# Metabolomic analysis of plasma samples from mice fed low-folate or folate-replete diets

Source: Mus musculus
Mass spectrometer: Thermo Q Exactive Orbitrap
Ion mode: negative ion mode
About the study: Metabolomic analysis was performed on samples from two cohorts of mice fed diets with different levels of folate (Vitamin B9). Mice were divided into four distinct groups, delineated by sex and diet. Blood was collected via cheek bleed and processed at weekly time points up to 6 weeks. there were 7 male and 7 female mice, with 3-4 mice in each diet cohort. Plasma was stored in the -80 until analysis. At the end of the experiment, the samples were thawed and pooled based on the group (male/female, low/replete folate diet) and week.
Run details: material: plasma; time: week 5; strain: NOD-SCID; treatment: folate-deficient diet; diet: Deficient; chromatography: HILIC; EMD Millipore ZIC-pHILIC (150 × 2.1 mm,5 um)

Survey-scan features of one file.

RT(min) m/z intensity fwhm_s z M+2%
9.83 898.415 4.9e4 22 - -
9.83 199.098 4.7e4 56 - -
9.83 388.015 4.2e4 7 - -
9.83 310.131 3.8e4 19 - -
9.85 382.101 2.0e5 9 - -
9.85 301.114 1.6e5 7 - -
9.85 128.997 9.6e4 100 - -
9.85 189.041 8.7e4 15 - -
9.85 320.012 6.1e4 13 - -
9.85 185.082 5.6e4 82 - -
9.85 131.076 5.0e4 11 - -
9.85 293.043 4.7e4 7 - -
9.85 597.936 4.5e4 14 - -
9.85 302.056 4.5e4 11 - -
9.85 279.085 4.4e4 5 - -
9.85 277.145 4.3e4 32 - -
9.87 170.997 5.0e5 65 - -
9.87 871.597 1.2e5 209 - -
9.87 146.040 1.1e5 6 - -
9.87 329.125 1.1e5 55 - -
9.87 397.990 9.3e4 11 - -
9.87 260.078 8.0e4 11 - -
9.87 404.003 5.9e4 11 - -
9.87 295.068 5.3e4 12 - -
9.87 411.128 4.6e4 5 - -
9.87 152.003 4.6e4 6 - -
9.87 390.983 4.1e4 13 - -
9.87 150.054 4.0e4 7 - -
9.87 294.994 3.7e4 8 - -
9.89 102.056 3.3e5 11 - -
9.89 299.104 1.5e5 11 - -
9.89 191.057 1.2e5 23 - -
9.89 315.082 9.8e4 7 - -
9.89 165.093 8.5e4 252 - -
9.89 326.026 7.0e4 7 - -
9.89 343.078 5.9e4 8 - -
9.89 483.139 5.2e4 8 - -
9.89 127.040 4.9e4 43 - -
9.89 354.153 4.8e4 11 - -
9.89 389.145 4.6e4 8 - -
9.89 859.539 4.6e4 8 - -
9.89 363.133 3.7e4 15 - -
9.91 151.057 4.9e5 11 - -
9.91 107.067 2.7e5 11 - -
9.91 129.033 1.8e5 11 - -
9.91 133.046 9.8e4 8 - -
9.91 327.110 8.1e4 8 - -
9.91 151.063 8.0e4 11 - -
9.91 327.157 6.1e4 9 - -
9.91 203.057 5.7e4 23 - -
9.91 381.081 5.1e4 8 - -
9.91 357.135 4.4e4 6 - -
9.91 883.541 3.7e4 15 - -
9.93 306.077 5.0e5 35 - -
9.93 343.124 4.1e5 9 1 -
9.93 168.028 2.5e5 13 - -
9.93 321.086 1.5e5 13 - -
9.93 321.096 1.5e5 8 - -
9.93 365.106 1.4e5 12 - -
9.93 175.086 1.3e5 11 - -
9.93 132.080 1.2e5 11 - -
9.93 299.057 4.5e4 12 - -
9.93 208.021 4.2e4 11 - -
9.93 488.163 3.8e4 6 - -
9.93 252.019 3.6e4 14 - -
9.93 365.060 3.5e4 5 - -
9.95 349.138 3.1e5 9 - -
9.95 157.062 1.7e5 12 - -
9.95 371.120 1.7e5 9 - -
9.95 146.041 9.2e4 5 - -
9.95 426.032 8.7e4 14 - -
9.95 269.076 7.1e4 8 - -
9.95 387.141 7.0e4 9 - -
9.95 321.143 6.6e4 7 - -
9.95 408.022 6.0e4 12 - -
9.95 230.047 4.5e4 12 - -
9.95 546.250 4.5e4 5 - -
9.95 518.164 4.1e4 5 - -
9.95 229.084 3.5e4 8 - -
9.97 348.055 3.2e5 13 - -
9.97 385.177 2.1e5 12 1 -
9.97 516.206 1.0e5 11 - -
9.97 568.246 1.0e5 8 - -
9.97 393.149 1.0e5 12 - -
9.97 212.045 9.6e4 12 - -
9.97 872.607 9.4e4 125 - -
9.97 297.048 7.9e4 394 - -
9.97 284.268 6.2e4 89 - -
9.97 339.094 5.5e4 13 - -
9.97 356.041 5.3e4 9 - -
9.97 136.041 4.6e4 35 - -
9.97 931.654 4.3e4 12 - -
9.97 225.008 3.8e4 21 - -
9.97 178.060 3.7e4 11 - -
9.97 562.185 3.6e4 8 - -
9.99 130.051 5.1e5 12 1 -
9.99 283.105 4.0e5 11 1 -
9.99 870.594 2.0e5 208 - -
9.99 177.041 1.9e5 15 - -
9.99 309.081 1.8e5 32 - -
